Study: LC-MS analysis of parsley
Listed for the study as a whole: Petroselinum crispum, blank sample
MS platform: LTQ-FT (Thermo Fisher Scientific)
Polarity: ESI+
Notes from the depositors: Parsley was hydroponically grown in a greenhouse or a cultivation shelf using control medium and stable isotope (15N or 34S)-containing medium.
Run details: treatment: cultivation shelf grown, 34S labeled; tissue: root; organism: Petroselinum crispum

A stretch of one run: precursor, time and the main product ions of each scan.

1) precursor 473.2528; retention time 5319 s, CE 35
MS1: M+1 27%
S (30-70%) | 159.087, 175.098, 182.949, 185.146, 199.092, 201.181, 203.054, 213.099, 226.255, 227.066, 229.159, 255.124, 269.293, 273.235, 297.274, 311.316, 314.268, 315.307, 325.266, 347.358, 349.251, 363.315, 367.356, 368.296, 375.292, 411.376, 454.390
VS (>70%) | 193.102, 217.175, 245.047, 296.215, 339.343, 340.349, 381.383, 439.369, 455.423

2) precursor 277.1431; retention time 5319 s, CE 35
W (<10%) | 94.969, 120.973, 159.055, 161.130, 165.015, 167.038, 188.847, 207.250, 224.167, 244.773
M (10-30%) | 123.162, 123.967, 135.034, 135.829, 137.043, 163.077, 177.104, 178.900, 191.208, 193.084, 203.205, 217.084, 219.115, 221.200, 233.127, 236.158, 241.290, 246.150, 248.265, 249.206, 260.234, 262.052
S (30-70%) | 195.041, 235.158
VS (>70%) | 83.029, 259.306

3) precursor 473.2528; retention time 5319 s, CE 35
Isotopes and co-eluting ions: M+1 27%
S (30-70%) | 159.090, 175.028, 191.098, 199.029, 201.069, 203.041, 212.959, 217.197, 227.110, 229.189, 231.087, 246.208, 269.239, 297.266, 311.240, 314.262, 315.252, 325.293, 339.259, 347.313, 349.326, 353.265, 363.379, 367.320, 382.325, 393.301, 410.344, 439.380, 455.428
VS (>70%) | 193.126, 245.122, 273.167, 296.322, 340.272, 368.279, 381.315

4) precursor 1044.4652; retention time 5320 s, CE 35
W (<10%) | 343.194, 405.874, 425.317, 477.276, 493.203, 517.348, 550.295, 552.265, 619.382, 620.912, 655.540, 675.488, 732.461, 748.555, 766.253, 776.462, 802.748, 821.575, 822.473, 914.659, 951.029, 951.766, 969.429, 981.884, 982.791, 1000.495, 1008.485
M (10-30%) | 603.418, 621.535, 879.565, 896.172, 915.368, 1025.490
S (30-70%) | 750.434, 897.436
VS (>70%) | 1026.475

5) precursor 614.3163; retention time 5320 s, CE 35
M (10-30%) | 188.093, 253.112, 311.001, 351.188, 357.022, 361.359, 365.139, 381.392, 383.360, 393.868, 423.345, 425.152, 439.803, 481.575, 483.421, 492.822, 536.746, 541.169, 545.573, 548.024, 549.805, 553.483, 555.515, 565.466, 568.226, 572.521, 578.444, 579.504, 584.195, 586.481, 591.382, 597.419, 598.858
S (30-70%) | 577.493
VS (>70%) | 595.634, 596.554

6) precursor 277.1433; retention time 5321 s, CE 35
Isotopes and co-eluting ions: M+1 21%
W (<10%) | 107.039, 119.114, 129.095, 133.119, 149.102, 150.150, 151.111, 153.187, 165.147, 167.023, 173.070, 191.094, 223.068, 234.151, 236.268, 245.169, 247.157, 261.086, 262.173
M (10-30%) | 123.146, 175.147, 179.149, 192.211, 193.168, 195.141, 198.969, 215.107, 217.092, 231.243, 233.191, 241.076, 246.310
S (30-70%) | 235.237, 249.242
VS (>70%) | 82.953, 259.277

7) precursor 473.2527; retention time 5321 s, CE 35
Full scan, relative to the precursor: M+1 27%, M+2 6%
S (30-70%) | 159.122, 173.045, 175.173, 191.093, 199.191, 201.104, 203.076, 211.150, 213.174, 217.134, 227.125, 229.191, 246.182, 255.195, 273.181, 296.221, 311.217, 314.270, 315.246, 325.270, 347.250, 353.342, 363.323, 368.355, 382.398, 411.474, 439.294, 455.360, 456.407
VS (>70%) | 193.075, 245.171, 297.235, 339.241, 340.281, 367.341, 381.365

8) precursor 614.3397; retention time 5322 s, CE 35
M (10-30%) | 265.090, 293.261, 309.182, 321.199, 351.297, 357.355, 366.832, 371.916, 391.329, 399.318, 422.297, 423.365, 432.929, 447.509, 449.703, 465.503, 467.433, 485.467, 491.855, 508.202, 533.561, 537.510, 542.151, 545.510, 551.488, 553.627, 567.730, 569.732, 590.947, 604.879, 605.484
S (30-70%) | 546.464, 568.860, 595.627, 597.434
VS (>70%) | 596.364

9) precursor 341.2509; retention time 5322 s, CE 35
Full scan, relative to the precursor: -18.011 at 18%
W (<10%) | 121.044, 135.053, 157.121, 172.961, 183.038, 247.285, 299.258, 305.345, 313.229
VS (>70%) | 323.234

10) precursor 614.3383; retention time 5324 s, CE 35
M (10-30%) | 193.112, 307.143, 313.368, 357.223, 358.919, 369.432, 379.207, 405.105, 409.353, 423.155, 455.541, 457.069, 467.007, 470.698, 476.054, 478.554, 485.073, 505.548, 526.400, 544.145, 545.548, 553.424, 555.466, 556.439, 560.299, 565.074, 568.336, 569.404, 581.546, 586.506
S (30-70%) | 483.324, 539.809, 595.552, 597.206, 604.898
VS (>70%) | 596.414

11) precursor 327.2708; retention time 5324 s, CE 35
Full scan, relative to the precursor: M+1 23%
W (<10%) | 94.987, 97.021, 111.113, 116.905, 128.954, 130.978, 140.990, 142.905, 155.053, 158.053, 169.056, 197.171, 199.036, 200.153, 211.238, 213.186, 214.207, 225.047, 226.971, 228.142, 234.111, 239.208, 249.297, 250.257, 268.245, 269.303, 281.278, 282.305, 286.248, 287.194, 291.176, 292.362, 299.323, 300.251
VS (>70%) | 309.247, 310.279

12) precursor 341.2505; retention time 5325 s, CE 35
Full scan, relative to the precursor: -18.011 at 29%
W (<10%) | 121.099, 135.079, 157.093, 247.243, 305.353, 313.356
VS (>70%) | 323.288

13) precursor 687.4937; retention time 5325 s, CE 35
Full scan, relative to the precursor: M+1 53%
W (<10%) | 288.067, 313.332, 341.266, 388.447, 482.349, 483.347, 504.141, 559.618, 608.470, 613.412, 624.317, 649.462, 658.573, 659.586
M (10-30%) | 356.249, 357.398, 383.154, 391.249, 411.353, 431.330, 443.291, 505.125, 537.393, 545.584, 557.758, 571.280, 604.663, 642.208, 651.402, 654.863, 655.625, 657.292, 668.001, 670.312
S (30-70%) | 627.328
VS (>70%) | 669.294

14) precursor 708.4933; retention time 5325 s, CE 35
W (<10%) | 220.982, 269.020, 309.289, 321.202, 326.232, 340.750, 345.381, 353.188, 364.989, 371.252, 376.349, 411.247, 441.299, 493.301, 545.332, 554.915, 603.489, 607.393, 614.785, 618.542, 635.224, 646.654, 647.583, 648.569, 649.729, 662.986, 663.765, 671.667, 674.383, 676.026, 679.941, 689.689
M (10-30%) | 277.325, 579.329
S (30-70%) | 690.803
VS (>70%) | 691.562

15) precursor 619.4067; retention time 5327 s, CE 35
W (<10%) | 411.397, 587.510, 600.725, 601.541
M (10-30%) | 409.318
VS (>70%) | 425.394

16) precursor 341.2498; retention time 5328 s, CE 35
W (<10%) | 121.065, 157.111, 169.108, 299.245, 305.293
VS (>70%) | 323.237

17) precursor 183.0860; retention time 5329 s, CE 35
W (<10%) | 68.963, 98.992, 111.008, 123.119, 137.163, 141.050, 141.999, 168.049
M (10-30%) | 128.971, 155.004
S (30-70%) | 147.002
VS (>70%) | 164.958

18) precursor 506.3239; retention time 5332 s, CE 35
W (<10%) | 273.325, 291.361, 445.338, 475.102
S (30-70%) | 365.365
VS (>70%) | 488.244

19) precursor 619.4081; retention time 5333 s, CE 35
W (<10%) | 408.805, 587.644, 600.668, 601.585
M (10-30%) | 409.493
VS (>70%) | 425.290

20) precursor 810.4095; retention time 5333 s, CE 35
W (<10%) | 409.197, 421.333, 469.351, 483.469, 501.592, 507.312, 509.439, 560.565, 566.544, 586.754, 645.605, 648.633, 681.227, 721.441, 748.683, 764.307, 777.544
M (10-30%) | 463.376, 550.033, 567.793, 568.494, 594.636, 612.484, 663.366, 672.461, 680.250, 689.449, 707.502, 717.707, 735.644, 767.094, 774.631
S (30-70%) | 496.732, 497.581, 791.566
VS (>70%) | 792.540

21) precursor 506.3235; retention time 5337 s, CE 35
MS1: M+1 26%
W (<10%) | 291.338, 445.243, 475.206
VS (>70%) | 365.366, 488.282

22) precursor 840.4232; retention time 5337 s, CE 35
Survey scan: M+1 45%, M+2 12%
W (<10%) | 489.515, 499.484, 608.413, 777.445, 779.548, 796.616, 808.404, 821.382
M (10-30%) | 531.451, 693.424, 710.773, 765.466, 822.510
S (30-70%) | 679.554
VS (>70%) | 711.454

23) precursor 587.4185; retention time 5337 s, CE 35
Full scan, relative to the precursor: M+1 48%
W (<10%) | 176.211, 188.129, 202.165, 230.065, 245.062, 298.242, 303.376, 328.373, 340.336, 341.325, 370.221, 377.290, 381.408, 407.392, 415.104, 419.413, 429.485, 431.454, 447.090, 457.030, 498.485, 524.766, 528.487, 542.937, 552.407, 558.653, 559.682, 577.991
M (10-30%) | 193.116, 205.056, 510.524, 570.486
S (30-70%) | 357.325
VS (>70%) | 345.378, 399.359, 569.484

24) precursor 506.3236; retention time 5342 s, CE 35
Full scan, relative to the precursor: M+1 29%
W (<10%) | 291.232, 445.175, 475.345
S (30-70%) | 365.420
VS (>70%) | 488.288

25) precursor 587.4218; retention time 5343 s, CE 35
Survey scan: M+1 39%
W (<10%) | 188.167, 245.239, 298.345, 327.366, 340.353, 341.269, 370.334, 371.428, 372.293, 377.449, 381.364, 388.449, 428.940, 431.337, 447.453, 449.487, 471.513, 475.379, 498.476, 527.402, 541.645, 551.193, 552.518, 559.747, 570.501
M (10-30%) | 193.141, 205.137, 328.361, 510.406
S (30-70%) | 286.307, 357.352, 569.503
VS (>70%) | 345.351, 399.300

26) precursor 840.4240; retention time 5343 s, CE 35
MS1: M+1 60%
W (<10%) | 489.420, 499.606, 608.564, 619.350, 651.622, 683.588, 694.481, 697.534, 765.040, 778.746, 779.569, 796.760, 807.129, 808.563, 821.595, 823.535
M (10-30%) | 693.398, 710.893, 765.646, 822.538
S (30-70%) | 531.459, 679.446
VS (>70%) | 711.594

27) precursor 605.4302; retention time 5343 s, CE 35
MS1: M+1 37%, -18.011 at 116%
M (10-30%) | 233.251, 309.257, 327.367, 337.160, 341.247, 343.198, 382.292, 401.932, 410.255, 415.239, 438.738, 443.459, 463.782, 474.708, 475.521, 485.411, 492.534, 501.482, 507.528, 513.391, 515.729, 517.715, 541.679, 545.460, 546.647, 547.557, 572.496, 573.500, 574.647, 588.585
S (30-70%) | 409.222, 531.638, 559.455, 569.411
VS (>70%) | 586.712, 587.621

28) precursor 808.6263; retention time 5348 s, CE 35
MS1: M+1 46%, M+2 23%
W (<10%) | 313.386, 679.513, 790.780
M (10-30%) | 419.464
VS (>70%) | 496.468

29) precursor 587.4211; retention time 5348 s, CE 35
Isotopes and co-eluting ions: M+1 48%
W (<10%) | 188.172, 271.136, 274.311, 298.339, 303.295, 309.123, 327.742, 339.314, 340.268, 341.203, 370.360, 371.372, 377.271, 429.403, 430.411, 447.398, 449.408, 456.512, 457.428, 471.392, 541.381, 542.588, 551.164, 552.495, 559.558, 570.491
M (10-30%) | 193.122, 205.043, 328.387, 510.492, 568.956
S (30-70%) | 286.231, 357.381, 569.566
VS (>70%) | 345.370, 399.409

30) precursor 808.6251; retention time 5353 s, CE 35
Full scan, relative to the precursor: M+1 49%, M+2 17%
W (<10%) | 313.347, 790.683
M (10-30%) | 419.354
VS (>70%) | 496.472

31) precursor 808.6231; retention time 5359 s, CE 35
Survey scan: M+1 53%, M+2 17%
W (<10%) | 313.362, 437.327, 478.509, 566.284
M (10-30%) | 419.383
VS (>70%) | 496.477

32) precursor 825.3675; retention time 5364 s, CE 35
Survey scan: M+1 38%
W (<10%) | 313.306, 379.358, 494.407, 511.568, 513.437, 675.430, 695.086, 778.641, 789.491, 806.544, 807.736
M (10-30%) | 512.485
VS (>70%) | 271.134, 693.425

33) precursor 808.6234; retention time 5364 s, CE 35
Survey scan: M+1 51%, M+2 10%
W (<10%) | 313.307, 420.473, 478.409, 568.432, 791.659
M (10-30%) | 419.373, 497.460
VS (>70%) | 496.458

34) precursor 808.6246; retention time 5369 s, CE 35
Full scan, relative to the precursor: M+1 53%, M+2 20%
W (<10%) | 313.301, 314.382, 420.417, 478.538
M (10-30%) | 419.346, 497.523
VS (>70%) | 496.475

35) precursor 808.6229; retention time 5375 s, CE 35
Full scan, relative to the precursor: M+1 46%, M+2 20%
W (<10%) | 313.317, 420.367
M (10-30%) | 419.361, 497.500
VS (>70%) | 496.478

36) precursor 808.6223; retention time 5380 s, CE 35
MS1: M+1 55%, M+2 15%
W (<10%) | 313.323
M (10-30%) | 419.417
VS (>70%) | 496.471

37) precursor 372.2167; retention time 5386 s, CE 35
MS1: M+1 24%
W (<10%) | 114.027
M (10-30%) | 142.047
VS (>70%) | 184.011

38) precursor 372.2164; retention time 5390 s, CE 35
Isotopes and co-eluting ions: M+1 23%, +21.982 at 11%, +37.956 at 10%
W (<10%) | 113.939
M (10-30%) | 141.978
VS (>70%) | 184.010

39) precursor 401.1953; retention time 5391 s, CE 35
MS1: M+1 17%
W (<10%) | 131.114, 133.040, 141.081, 153.037, 155.036, 157.008, 167.015, 171.062, 173.169, 175.008, 183.159, 195.109, 199.087, 211.129, 212.965, 223.198, 225.176, 229.188, 239.045, 255.188, 263.077, 283.303, 285.312, 295.357, 299.225, 317.186, 327.228, 331.238
M (10-30%) | 151.049, 184.988, 215.221, 313.290, 339.317, 383.234
S (30-70%) | 122.956
VS (>70%) | 169.037

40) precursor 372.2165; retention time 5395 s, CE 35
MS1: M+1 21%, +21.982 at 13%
W (<10%) | 113.957
M (10-30%) | 141.959
VS (>70%) | 183.999
